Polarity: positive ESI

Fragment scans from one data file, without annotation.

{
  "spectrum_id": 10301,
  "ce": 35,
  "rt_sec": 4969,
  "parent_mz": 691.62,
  "mass": [623.51, 624.49, 671.74, 673.13, 673.87, 674.67, 676.01, 678.73, 679.57, 681.89],
  "height": [25, 26, 17, 100, 35, 17, 64, 55, 33, 84]
}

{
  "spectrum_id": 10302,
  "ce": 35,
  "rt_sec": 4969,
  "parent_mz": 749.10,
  "mass": [428.25, 688.24, 730.60, 731.36, 733.82, 735.23, 736.28, 737.39, 738.39, 739.51],
  "height": [27, 25, 45, 25, 31, 22, 35, 100, 40, 69]
}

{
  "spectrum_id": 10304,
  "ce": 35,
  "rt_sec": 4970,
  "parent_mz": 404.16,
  "mass": [233.49, 332.21, 359.87, 361.00, 377.70, 378.69, 385.06, 386.14, 387.23, 395.67],
  "height": [53, 72, 43, 66, 39, 50, 71, 100, 41, 61]
}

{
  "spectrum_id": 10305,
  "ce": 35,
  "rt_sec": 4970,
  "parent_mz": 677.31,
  "mass": [593.43, 658.56, 659.64, 661.86, 662.73, 664.00, 665.05, 666.00, 667.19, 668.03],
  "height": [57, 51, 68, 34, 29, 26, 63, 27, 46, 100]
}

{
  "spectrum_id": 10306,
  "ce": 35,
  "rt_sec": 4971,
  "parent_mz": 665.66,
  "mass": [200.06, 228.06, 343.17, 375.36, 446.21, 456.30, 559.40, 571.43, 647.44, 648.10],
  "height": [40, 59, 59, 43, 100, 48, 78, 32, 43, 47]
}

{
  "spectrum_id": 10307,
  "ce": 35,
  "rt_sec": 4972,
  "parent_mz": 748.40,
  "mass": [637.74, 674.82, 729.66, 730.56, 732.72, 734.75, 735.84, 736.64, 738.30, 739.22],
  "height": [30, 29, 37, 76, 78, 29, 100, 88, 32, 37]
}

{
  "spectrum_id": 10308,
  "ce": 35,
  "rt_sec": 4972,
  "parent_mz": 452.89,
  "mass": [246.05, 280.41, 385.45, 408.80, 435.26, 436.78, 437.96, 441.36, 442.87, 446.29],
  "height": [9, 9, 8, 12, 15, 28, 8, 9, 100, 11]
}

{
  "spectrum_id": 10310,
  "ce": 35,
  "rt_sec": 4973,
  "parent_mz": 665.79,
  "mass": [200.13, 228.04, 343.18, 357.23, 375.40, 446.40, 456.35, 559.45, 571.27, 647.83],
  "height": [30, 61, 57, 27, 41, 100, 50, 76, 31, 78]
}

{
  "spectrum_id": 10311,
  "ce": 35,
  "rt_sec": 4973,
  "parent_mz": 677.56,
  "mass": [610.64, 613.09, 657.79, 659.20, 660.03, 661.73, 662.43, 665.09, 668.01, 668.69],
  "height": [26, 26, 29, 100, 26, 70, 89, 60, 70, 37]
}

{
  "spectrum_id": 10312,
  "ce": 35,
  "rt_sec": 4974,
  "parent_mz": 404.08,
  "mass": [288.25, 331.94, 359.11, 360.94, 378.79, 380.72, 385.29, 386.05, 394.78, 403.83],
  "height": [52, 66, 44, 84, 56, 52, 78, 73, 53, 100]
}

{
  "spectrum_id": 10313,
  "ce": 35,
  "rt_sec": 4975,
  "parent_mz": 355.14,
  "mass": [267.04, 284.90, 310.87, 326.84, 328.79, 331.89, 337.30, 344.57, 345.82, 354.94],
  "height": [21, 100, 62, 34, 31, 29, 21, 44, 23, 82]
}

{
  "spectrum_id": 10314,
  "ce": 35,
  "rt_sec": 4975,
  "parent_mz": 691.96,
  "mass": [606.53, 622.07, 647.41, 671.51, 673.83, 676.57, 677.67, 679.42, 682.78, 683.68],
  "height": [11, 17, 11, 11, 100, 22, 13, 40, 49, 15]
}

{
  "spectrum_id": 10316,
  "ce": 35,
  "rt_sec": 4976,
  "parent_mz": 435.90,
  "mass": [331.72, 345.81, 363.89, 407.86, 412.78, 417.11, 418.29, 426.69, 427.44, 435.61],
  "height": [28, 57, 45, 21, 22, 21, 100, 66, 29, 25]
}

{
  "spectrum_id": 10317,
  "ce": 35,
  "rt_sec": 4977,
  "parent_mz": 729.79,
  "mass": [560.85, 610.48, 622.09, 668.11, 684.59, 685.46, 711.01, 711.88, 717.44, 718.05],
  "height": [65, 66, 89, 32, 33, 38, 100, 31, 72, 52]
}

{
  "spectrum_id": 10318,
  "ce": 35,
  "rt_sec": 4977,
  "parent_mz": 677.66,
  "mass": [603.88, 658.24, 659.34, 660.16, 661.63, 662.54, 665.12, 667.38, 668.00, 668.79],
  "height": [30, 24, 63, 35, 29, 100, 30, 20, 42, 27]
}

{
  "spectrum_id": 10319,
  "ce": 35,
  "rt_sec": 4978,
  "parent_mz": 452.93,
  "mass": [280.35, 381.06, 408.93, 434.89, 436.89, 438.15, 442.95, 443.85, 444.52, 452.88],
  "height": [9, 11, 25, 19, 32, 11, 100, 15, 10, 18]
}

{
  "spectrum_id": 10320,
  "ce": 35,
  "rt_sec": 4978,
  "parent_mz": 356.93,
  "mass": [284.89, 285.83, 286.84, 313.05, 338.14, 339.06, 344.89, 346.63, 347.75, 356.88],
  "height": [27, 42, 31, 30, 58, 70, 31, 27, 35, 100]
}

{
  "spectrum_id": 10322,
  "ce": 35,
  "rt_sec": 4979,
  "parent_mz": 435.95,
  "mass": [331.94, 345.92, 361.70, 363.08, 363.99, 376.66, 391.55, 392.27, 418.11, 426.75],
  "height": [28, 67, 25, 27, 23, 20, 32, 20, 100, 39]
}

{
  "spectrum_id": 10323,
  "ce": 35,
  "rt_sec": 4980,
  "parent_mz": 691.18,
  "mass": [490.40, 566.87, 602.28, 647.39, 672.61, 673.66, 675.66, 679.13, 681.25, 681.93],
  "height": [29, 21, 25, 22, 100, 62, 95, 28, 59, 35]
}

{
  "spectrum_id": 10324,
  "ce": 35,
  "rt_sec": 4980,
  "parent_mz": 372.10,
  "mass": [300.31, 314.11, 328.19, 347.83, 353.45, 354.10, 356.35, 362.85, 365.72, 371.87],
  "height": [32, 22, 29, 36, 32, 35, 23, 100, 46, 78]
}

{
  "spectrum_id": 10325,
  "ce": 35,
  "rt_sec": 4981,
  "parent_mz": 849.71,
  "mass": [555.42, 606.73, 737.71, 762.78, 784.97, 832.45, 834.00, 834.85, 837.00, 839.01],
  "height": [50, 27, 36, 29, 27, 57, 36, 100, 31, 29]
}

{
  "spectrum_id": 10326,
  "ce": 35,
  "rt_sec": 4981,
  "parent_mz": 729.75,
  "mass": [560.83, 610.76, 622.16, 667.21, 669.54, 710.96, 711.93, 713.36, 717.52, 718.14],
  "height": [41, 37, 75, 31, 34, 59, 89, 39, 100, 35]
}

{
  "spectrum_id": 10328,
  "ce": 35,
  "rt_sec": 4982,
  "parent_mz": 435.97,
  "mass": [345.93, 361.80, 364.03, 392.11, 393.05, 417.28, 418.27, 419.36, 427.47, 435.67],
  "height": [63, 28, 36, 42, 27, 29, 100, 28, 56, 28]
}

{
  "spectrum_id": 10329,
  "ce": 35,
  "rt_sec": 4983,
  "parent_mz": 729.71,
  "mass": [288.31, 610.47, 622.23, 623.40, 659.58, 668.05, 710.83, 711.81, 717.62, 720.21],
  "height": [30, 19, 49, 19, 22, 20, 38, 47, 100, 23]
}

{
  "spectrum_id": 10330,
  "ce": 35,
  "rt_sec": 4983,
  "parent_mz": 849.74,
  "mass": [601.77, 694.84, 725.45, 736.52, 762.18, 785.35, 787.57, 788.89, 833.69, 838.48],
  "height": [54, 64, 49, 47, 100, 90, 73, 53, 47, 98]
}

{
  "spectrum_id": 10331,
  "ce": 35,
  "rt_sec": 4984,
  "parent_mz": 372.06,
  "mass": [300.15, 328.08, 344.07, 345.01, 345.82, 353.13, 354.03, 362.74, 363.77, 372.15],
  "height": [37, 48, 33, 30, 43, 48, 46, 100, 35, 39]
}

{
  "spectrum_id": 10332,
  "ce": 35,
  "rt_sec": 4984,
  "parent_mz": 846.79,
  "mass": [703.05, 711.71, 758.62, 773.43, 826.62, 828.36, 829.21, 831.39, 832.28, 835.42],
  "height": [39, 39, 45, 35, 54, 44, 75, 90, 44, 100]
}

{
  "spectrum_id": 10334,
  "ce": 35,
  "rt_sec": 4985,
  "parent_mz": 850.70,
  "mass": [601.37, 653.55, 742.13, 763.77, 767.44, 779.82, 831.10, 832.88, 835.04, 839.33],
  "height": [54, 45, 100, 39, 53, 48, 57, 86, 99, 82]
}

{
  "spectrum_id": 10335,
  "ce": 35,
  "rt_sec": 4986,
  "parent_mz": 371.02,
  "mass": [326.82, 342.47, 344.66, 352.11, 353.04, 355.27, 359.52, 361.99, 365.74, 370.93],
  "height": [66, 40, 53, 69, 100, 40, 48, 62, 37, 100]
}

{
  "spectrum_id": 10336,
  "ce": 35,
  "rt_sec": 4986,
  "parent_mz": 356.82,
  "mass": [284.96, 285.92, 286.96, 312.08, 315.07, 330.77, 338.03, 339.08, 347.27, 356.83],
  "height": [46, 65, 43, 46, 30, 40, 82, 61, 69, 100]
}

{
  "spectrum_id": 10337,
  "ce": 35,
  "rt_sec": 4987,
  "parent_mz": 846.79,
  "mass": [707.27, 764.72, 779.14, 786.71, 828.51, 829.91, 831.29, 833.69, 835.56, 838.07],
  "height": [73, 60, 42, 100, 38, 36, 80, 47, 60, 41]
}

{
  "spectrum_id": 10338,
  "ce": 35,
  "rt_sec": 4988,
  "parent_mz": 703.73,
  "mass": [503.44, 575.30, 629.85, 658.89, 661.44, 685.11, 685.85, 690.31, 691.37, 694.27],
  "height": [67, 38, 29, 33, 32, 72, 45, 53, 100, 76]
}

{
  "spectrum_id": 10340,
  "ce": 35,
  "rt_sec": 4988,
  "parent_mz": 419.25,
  "mass": [227.11, 345.16, 346.25, 358.72, 374.87, 376.25, 400.54, 401.40, 402.41, 403.77],
  "height": [24, 25, 28, 24, 40, 39, 84, 100, 31, 25]
}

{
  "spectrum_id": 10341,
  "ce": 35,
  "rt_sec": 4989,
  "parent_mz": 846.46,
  "mass": [594.47, 643.26, 707.63, 729.67, 756.52, 803.20, 828.46, 830.89, 832.68, 835.40],
  "height": [34, 31, 62, 40, 36, 42, 100, 91, 44, 73]
}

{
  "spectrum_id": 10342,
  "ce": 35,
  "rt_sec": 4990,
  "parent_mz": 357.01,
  "mass": [286.89, 313.01, 330.94, 338.40, 339.10, 345.04, 346.53, 347.68, 351.66, 356.75],
  "height": [40, 34, 28, 54, 42, 25, 41, 38, 27, 100]
}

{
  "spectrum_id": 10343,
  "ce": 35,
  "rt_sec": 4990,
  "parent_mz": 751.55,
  "mass": [468.28, 475.42, 485.15, 486.30, 566.10, 665.35, 665.96, 732.86, 733.70, 741.98],
  "height": [76, 100, 89, 56, 60, 85, 91, 59, 86, 68]
}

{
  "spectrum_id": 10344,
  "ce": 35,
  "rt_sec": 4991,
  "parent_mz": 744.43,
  "mass": [544.54, 589.62, 668.93, 683.63, 699.87, 725.59, 729.75, 731.14, 732.04, 733.00],
  "height": [72, 45, 49, 44, 47, 100, 84, 58, 52, 77]
}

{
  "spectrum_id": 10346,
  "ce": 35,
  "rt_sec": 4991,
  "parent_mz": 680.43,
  "mass": [570.64, 597.08, 606.15, 606.98, 613.97, 618.80, 662.01, 662.68, 664.37, 670.68],
  "height": [77, 55, 82, 56, 62, 77, 44, 56, 68, 100]
}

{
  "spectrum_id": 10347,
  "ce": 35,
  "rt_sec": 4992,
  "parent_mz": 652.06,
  "mass": [201.09, 246.26, 316.19, 357.42, 375.28, 429.37, 446.37, 544.50, 559.42, 631.44],
  "height": [23, 26, 48, 32, 52, 25, 100, 33, 90, 23]
}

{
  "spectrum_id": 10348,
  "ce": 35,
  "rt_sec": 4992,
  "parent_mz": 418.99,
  "mass": [226.81, 360.28, 374.02, 374.96, 376.19, 382.17, 400.16, 401.30, 402.36, 410.06],
  "height": [32, 34, 49, 33, 60, 29, 72, 100, 58, 40]
}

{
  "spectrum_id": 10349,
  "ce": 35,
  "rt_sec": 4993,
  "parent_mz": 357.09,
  "mass": [229.63, 286.95, 301.04, 333.97, 338.11, 339.13, 347.01, 347.99, 353.71, 356.76],
  "height": [29, 25, 25, 28, 37, 71, 28, 41, 24, 100]
}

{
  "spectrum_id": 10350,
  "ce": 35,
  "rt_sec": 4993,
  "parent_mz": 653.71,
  "mass": [375.97, 446.46, 519.50, 580.98, 595.98, 635.61, 636.40, 638.88, 641.60, 643.85],
  "height": [40, 41, 53, 43, 48, 100, 87, 59, 59, 78]
}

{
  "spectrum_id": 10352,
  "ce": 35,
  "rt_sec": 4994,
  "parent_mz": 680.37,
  "mass": [542.24, 570.72, 605.92, 609.41, 613.76, 618.71, 661.68, 662.55, 664.52, 671.19],
  "height": [53, 93, 66, 55, 82, 100, 53, 54, 77, 57]
}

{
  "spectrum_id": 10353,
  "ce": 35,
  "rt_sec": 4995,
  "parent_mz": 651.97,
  "mass": [201.04, 246.18, 316.15, 357.37, 375.28, 429.27, 446.40, 544.33, 559.48, 631.42],
  "height": [19, 26, 46, 32, 50, 30, 100, 33, 93, 17]
}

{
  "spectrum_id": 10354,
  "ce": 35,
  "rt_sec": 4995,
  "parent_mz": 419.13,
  "mass": [226.98, 345.09, 362.58, 374.36, 376.33, 378.45, 382.40, 392.39, 400.35, 401.41],
  "height": [25, 34, 28, 27, 42, 27, 25, 28, 60, 100]
}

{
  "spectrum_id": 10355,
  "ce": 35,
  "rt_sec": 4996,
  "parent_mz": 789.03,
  "mass": [720.73, 725.06, 768.84, 770.70, 771.34, 772.15, 773.16, 773.98, 775.46, 777.10],
  "height": [22, 100, 28, 24, 17, 23, 61, 45, 35, 68]
}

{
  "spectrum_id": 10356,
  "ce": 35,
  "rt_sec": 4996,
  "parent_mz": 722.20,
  "mass": [655.62, 677.12, 678.81, 703.53, 704.34, 705.99, 709.25, 710.94, 712.38, 713.06],
  "height": [27, 34, 70, 100, 47, 75, 55, 42, 40, 46]
}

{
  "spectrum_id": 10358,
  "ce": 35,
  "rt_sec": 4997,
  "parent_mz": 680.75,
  "mass": [542.77, 566.30, 570.80, 590.71, 597.15, 601.69, 606.25, 613.93, 618.50, 662.09],
  "height": [31, 31, 93, 33, 80, 47, 95, 100, 97, 32]
}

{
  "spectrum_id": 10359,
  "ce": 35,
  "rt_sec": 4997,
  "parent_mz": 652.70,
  "mass": [201.00, 246.21, 316.22, 357.30, 375.26, 429.25, 446.37, 544.39, 559.55, 643.17],
  "height": [20, 30, 47, 32, 60, 29, 100, 34, 90, 20]
}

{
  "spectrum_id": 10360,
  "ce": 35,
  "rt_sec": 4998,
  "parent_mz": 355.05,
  "mass": [267.04, 284.97, 311.02, 328.71, 331.92, 336.43, 337.18, 344.64, 345.65, 354.71],
  "height": [28, 89, 41, 34, 34, 31, 41, 36, 26, 100]
}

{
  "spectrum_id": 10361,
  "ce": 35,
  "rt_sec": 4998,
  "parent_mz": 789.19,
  "mass": [697.10, 720.64, 725.08, 745.00, 770.79, 771.64, 772.79, 773.57, 776.98, 777.76],
  "height": [11, 23, 100, 17, 18, 17, 20, 20, 19, 12]
}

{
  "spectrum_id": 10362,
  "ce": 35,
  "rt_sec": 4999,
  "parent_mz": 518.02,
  "mass": [446.60, 453.85, 457.07, 458.00, 475.36, 499.18, 500.27, 502.27, 503.31, 506.75],
  "height": [21, 42, 29, 20, 28, 32, 100, 31, 23, 46]
}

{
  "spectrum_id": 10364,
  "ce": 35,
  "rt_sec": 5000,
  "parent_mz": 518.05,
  "mass": [453.99, 457.19, 473.37, 499.21, 500.20, 501.52, 502.59, 506.04, 508.57, 509.27],
  "height": [61, 35, 24, 46, 100, 27, 23, 21, 23, 22]
}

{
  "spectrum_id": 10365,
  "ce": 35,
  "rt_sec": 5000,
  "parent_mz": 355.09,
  "mass": [267.01, 285.05, 310.90, 326.80, 328.57, 331.92, 337.19, 344.61, 349.57, 354.91],
  "height": [29, 79, 48, 38, 28, 47, 36, 47, 32, 100]
}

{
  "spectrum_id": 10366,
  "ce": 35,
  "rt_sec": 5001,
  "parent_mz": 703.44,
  "mass": [502.20, 503.28, 618.37, 638.26, 659.47, 685.18, 686.59, 689.56, 692.82, 694.42],
  "height": [100, 39, 32, 29, 32, 68, 33, 41, 31, 48]
}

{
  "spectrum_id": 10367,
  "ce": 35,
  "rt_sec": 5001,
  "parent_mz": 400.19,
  "mass": [325.90, 346.60, 356.87, 358.13, 382.22, 384.75, 385.53, 390.40, 394.77, 399.87],
  "height": [51, 49, 45, 52, 100, 58, 59, 84, 48, 84]
}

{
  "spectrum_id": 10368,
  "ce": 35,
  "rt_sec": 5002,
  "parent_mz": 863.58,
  "mass": [747.83, 751.53, 782.51, 793.54, 801.12, 802.09, 820.48, 843.80, 848.41, 851.90],
  "height": [61, 55, 37, 52, 63, 46, 100, 35, 75, 44]
}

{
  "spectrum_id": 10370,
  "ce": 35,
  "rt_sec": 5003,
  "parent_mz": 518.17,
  "mass": [446.03, 453.86, 473.23, 490.74, 499.62, 500.23, 501.29, 503.59, 506.55, 509.64],
  "height": [19, 36, 18, 20, 34, 100, 50, 21, 21, 36]
}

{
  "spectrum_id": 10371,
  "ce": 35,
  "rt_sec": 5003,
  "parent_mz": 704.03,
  "mass": [502.43, 503.41, 575.32, 640.60, 684.83, 685.56, 687.78, 688.86, 691.82, 694.78],
  "height": [53, 100, 69, 53, 84, 91, 65, 76, 77, 100]
}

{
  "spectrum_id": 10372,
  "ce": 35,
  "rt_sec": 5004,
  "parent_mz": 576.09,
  "mass": [435.92, 442.07, 532.37, 555.52, 556.79, 558.48, 559.69, 560.56, 563.66, 564.68],
  "height": [6, 9, 7, 77, 5, 100, 6, 6, 9, 9]
}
